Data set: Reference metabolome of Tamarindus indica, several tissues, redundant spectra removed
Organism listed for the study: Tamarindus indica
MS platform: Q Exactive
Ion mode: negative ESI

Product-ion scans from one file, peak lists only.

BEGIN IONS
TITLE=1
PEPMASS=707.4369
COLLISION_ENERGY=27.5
59.014 34
71.014 31
152.996 38
183.139 67
211.134 999
212.137 59
253.093 83
277.217 795
278.221 78
END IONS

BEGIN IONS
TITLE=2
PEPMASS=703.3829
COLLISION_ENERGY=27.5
54.920 280
61.988 585
71.951 359
78.959 620
126.855 347
209.118 541
209.973 278
210.120 304
241.144 507
241.245 312
255.231 999
256.236 400
264.935 375
378.075 353
445.107 393
END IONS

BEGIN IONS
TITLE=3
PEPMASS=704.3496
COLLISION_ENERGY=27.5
61.988 999
143.046 45
306.076 126
END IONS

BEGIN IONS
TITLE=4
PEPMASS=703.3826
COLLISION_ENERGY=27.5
61.988 619
70.967 189
78.959 355
152.996 185
171.102 602
209.118 473
241.144 528
255.233 999
256.236 491
277.216 447
324.276 212
510.200 217
607.141 285
646.385 218
END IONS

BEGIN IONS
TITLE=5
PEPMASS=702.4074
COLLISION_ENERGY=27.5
61.988 999
END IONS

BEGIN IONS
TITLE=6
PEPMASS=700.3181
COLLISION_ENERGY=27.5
61.988 999
END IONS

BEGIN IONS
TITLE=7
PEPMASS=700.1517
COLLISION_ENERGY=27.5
59.014 39
61.988 999
END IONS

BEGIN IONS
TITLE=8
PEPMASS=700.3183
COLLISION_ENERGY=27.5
61.988 999
END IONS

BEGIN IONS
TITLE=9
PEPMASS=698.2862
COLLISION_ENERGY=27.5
61.988 999
END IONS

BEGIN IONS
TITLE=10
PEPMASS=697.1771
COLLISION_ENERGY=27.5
59.014 999
END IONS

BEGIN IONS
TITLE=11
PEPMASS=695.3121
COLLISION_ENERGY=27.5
59.014 999
78.959 133
695.311 563
END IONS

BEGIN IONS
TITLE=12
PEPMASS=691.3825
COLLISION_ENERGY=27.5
59.014 144
61.988 43
71.014 39
101.024 36
177.091 88
195.103 553
253.093 88
277.217 999
278.221 56
568.345 35
625.701 35
END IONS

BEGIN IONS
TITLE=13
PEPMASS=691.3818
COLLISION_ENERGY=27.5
59.014 88
177.092 93
195.103 723
235.082 34
253.093 87
277.217 999
278.220 63
END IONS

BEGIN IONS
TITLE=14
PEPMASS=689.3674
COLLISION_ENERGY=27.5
61.988 515
141.086 284
157.086 454
177.926 268
245.738 278
281.248 999
END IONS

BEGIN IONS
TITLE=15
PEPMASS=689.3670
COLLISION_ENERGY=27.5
61.988 186
69.919 999
115.921 211
152.996 215
157.085 226
182.127 194
255.231 236
502.829 207
513.458 206
545.138 233
546.462 214
END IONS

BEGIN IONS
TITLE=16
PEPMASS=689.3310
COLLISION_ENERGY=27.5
61.988 999
71.014 180
183.076 186
209.118 481
211.134 640
216.247 169
223.133 336
242.803 180
689.330 544
END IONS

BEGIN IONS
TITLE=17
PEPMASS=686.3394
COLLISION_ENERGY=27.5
61.988 999
END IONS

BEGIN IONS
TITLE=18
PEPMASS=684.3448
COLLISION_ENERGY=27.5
61.988 999
END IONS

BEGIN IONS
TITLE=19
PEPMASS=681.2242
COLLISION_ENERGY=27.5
67.019 31
71.014 32
93.035 197
111.045 40
135.045 362
137.025 38
155.035 33
173.045 999
174.049 31
191.056 55
197.045 32
341.087 68
371.098 400
372.102 37
END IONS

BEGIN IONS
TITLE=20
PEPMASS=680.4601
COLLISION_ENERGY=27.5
61.988 999
END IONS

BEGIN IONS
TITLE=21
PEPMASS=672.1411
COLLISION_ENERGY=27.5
59.014 65
61.988 51
125.024 37
133.030 138
175.003 55
227.071 54
284.035 62
285.039 73
297.040 120
298.048 122
299.056 104
309.041 883
310.043 57
311.056 33
327.051 871
328.054 51
339.051 39
357.062 365
429.082 192
489.104 196
609.146 999
610.149 128
END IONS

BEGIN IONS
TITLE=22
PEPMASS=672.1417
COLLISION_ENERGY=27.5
109.030 35
133.030 81
161.024 33
173.046 41
289.071 54
298.047 88
311.057 54
312.065 55
313.071 66
327.052 64
339.050 86
341.066 42
369.061 414
370.066 34
381.061 43
399.072 322
411.072 39
429.081 69
489.104 151
519.112 34
609.146 999
610.150 121
END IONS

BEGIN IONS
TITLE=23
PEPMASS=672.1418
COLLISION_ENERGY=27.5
61.988 42
151.004 92
178.999 52
243.030 87
255.029 164
271.025 410
300.028 793
301.035 305
609.146 999
610.148 91
END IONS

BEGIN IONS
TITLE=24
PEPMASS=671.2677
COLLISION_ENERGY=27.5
57.051 48
59.014 68
61.988 139
62.980 51
78.959 91
142.936 54
142.947 58
152.996 55
255.232 71
261.063 55
281.249 51
493.041 53
589.642 58
631.931 59
634.412 54
671.267 999
END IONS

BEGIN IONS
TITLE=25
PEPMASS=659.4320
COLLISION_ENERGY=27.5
59.014 999
END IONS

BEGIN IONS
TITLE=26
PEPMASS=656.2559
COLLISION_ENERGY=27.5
61.988 999
END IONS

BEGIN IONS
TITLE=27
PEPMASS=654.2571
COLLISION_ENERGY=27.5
61.988 999
98.199 33
END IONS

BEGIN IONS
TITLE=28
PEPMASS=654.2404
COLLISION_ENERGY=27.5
61.988 999
END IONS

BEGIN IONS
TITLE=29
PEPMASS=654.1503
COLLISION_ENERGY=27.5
79.957 183
80.965 101
124.008 467
285.031 141
300.055 999
301.058 41
END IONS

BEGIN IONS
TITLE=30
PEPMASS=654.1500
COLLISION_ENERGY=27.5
79.957 95
124.007 999
300.055 467
END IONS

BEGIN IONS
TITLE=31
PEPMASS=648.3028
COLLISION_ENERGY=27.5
61.988 999
END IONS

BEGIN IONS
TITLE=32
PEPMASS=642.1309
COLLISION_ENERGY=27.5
59.014 35
61.988 55
133.029 149
175.004 48
284.033 48
285.041 59
297.040 151
298.048 94
299.056 119
309.040 722
310.044 49
327.051 724
328.054 50
339.049 43
357.061 320
429.083 207
449.107 33
459.093 151
579.136 999
580.139 95
END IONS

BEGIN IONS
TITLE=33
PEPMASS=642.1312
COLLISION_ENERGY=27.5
61.988 56
133.029 57
285.040 74
297.040 107
298.048 478
299.053 47
309.041 183
326.043 31
327.051 152
339.051 47
357.062 109
429.083 56
459.093 166
579.135 999
580.138 120
END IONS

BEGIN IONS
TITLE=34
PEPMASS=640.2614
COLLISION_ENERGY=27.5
59.014 50
61.988 999
195.103 41
209.118 35
341.067 56
451.103 35
END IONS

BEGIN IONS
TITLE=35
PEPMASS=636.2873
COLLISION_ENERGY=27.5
59.014 50
61.988 999
125.098 43
185.118 51
209.118 41
573.292 242
END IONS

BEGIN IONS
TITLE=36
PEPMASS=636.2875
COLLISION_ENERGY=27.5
61.988 999
END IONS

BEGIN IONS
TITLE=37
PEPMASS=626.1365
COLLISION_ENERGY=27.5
59.014 49
61.988 341
117.034 62
173.025 33
175.003 51
283.062 36
293.046 999
294.049 57
311.057 73
413.088 367
563.141 641
564.141 76
END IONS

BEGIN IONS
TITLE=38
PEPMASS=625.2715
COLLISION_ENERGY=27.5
59.014 233
61.988 31
71.014 159
73.029 25
75.009 26
85.030 53
87.009 37
89.024 136
101.024 120
113.024 62
119.035 33
125.024 37
165.129 94
183.139 653
184.142 26
227.129 89
375.275 82
395.079 28
397.136 76
415.147 50
515.118 45
625.267 999
END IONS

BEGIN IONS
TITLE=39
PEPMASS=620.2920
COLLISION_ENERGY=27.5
61.988 999
71.014 32
143.108 54
197.118 85
209.118 76
215.128 209
403.247 33
525.269 226
557.299 52
END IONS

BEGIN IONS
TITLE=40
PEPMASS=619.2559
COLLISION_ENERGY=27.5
416.166 111
459.182 999
460.183 102
473.198 131
474.201 40
503.173 31
518.196 479
519.203 47
532.209 75
533.219 842
534.220 85
587.229 52
619.256 717
END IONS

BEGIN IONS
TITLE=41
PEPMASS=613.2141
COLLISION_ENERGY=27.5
59.014 41
60.993 164
61.988 69
88.988 999
89.025 102
109.029 35
137.024 35
189.019 46
341.066 57
451.140 49
END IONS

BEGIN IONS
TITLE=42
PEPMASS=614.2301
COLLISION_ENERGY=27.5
61.988 999
END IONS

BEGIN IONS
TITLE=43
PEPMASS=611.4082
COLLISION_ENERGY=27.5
75.965 811
224.208 879
252.851 943
578.499 999
606.370 966
END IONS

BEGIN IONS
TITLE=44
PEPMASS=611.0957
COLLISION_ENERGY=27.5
61.988 511
78.959 581
86.998 350
90.990 479
96.960 999
96.969 488
161.955 361
282.980 410
429.345 428
441.198 395
513.886 420
END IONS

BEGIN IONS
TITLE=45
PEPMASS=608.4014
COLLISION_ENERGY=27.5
61.988 999
END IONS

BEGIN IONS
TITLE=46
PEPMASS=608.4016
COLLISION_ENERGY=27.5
61.988 999
END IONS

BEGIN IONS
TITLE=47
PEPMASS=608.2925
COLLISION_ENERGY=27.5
61.988 999
END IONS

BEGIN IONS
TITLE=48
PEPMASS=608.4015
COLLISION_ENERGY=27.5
61.988 999
END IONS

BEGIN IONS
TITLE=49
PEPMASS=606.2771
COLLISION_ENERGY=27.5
61.988 999
END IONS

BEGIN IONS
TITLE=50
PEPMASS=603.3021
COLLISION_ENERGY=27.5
60.993 151
61.988 31
70.031 102
87.009 31
88.004 185
88.040 47
88.988 752
89.024 999
END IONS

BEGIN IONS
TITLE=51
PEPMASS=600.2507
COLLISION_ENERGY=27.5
61.988 999
END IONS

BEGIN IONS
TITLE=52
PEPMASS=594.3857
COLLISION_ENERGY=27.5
61.988 999
END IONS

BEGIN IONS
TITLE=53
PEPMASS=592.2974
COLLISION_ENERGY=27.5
61.988 999
END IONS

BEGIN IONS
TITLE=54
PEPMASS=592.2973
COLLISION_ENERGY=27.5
61.988 999
END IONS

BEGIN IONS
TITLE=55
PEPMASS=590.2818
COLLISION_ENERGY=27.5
61.988 999
END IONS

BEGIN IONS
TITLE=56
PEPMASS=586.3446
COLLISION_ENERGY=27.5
61.988 999
END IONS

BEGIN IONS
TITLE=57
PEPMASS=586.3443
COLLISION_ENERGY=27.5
61.988 999
END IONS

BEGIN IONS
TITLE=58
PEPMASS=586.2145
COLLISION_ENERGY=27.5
61.988 999
END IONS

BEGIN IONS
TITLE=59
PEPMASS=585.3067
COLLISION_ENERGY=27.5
119.050 999
163.040 716
END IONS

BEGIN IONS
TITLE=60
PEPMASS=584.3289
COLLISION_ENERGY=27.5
61.988 999
END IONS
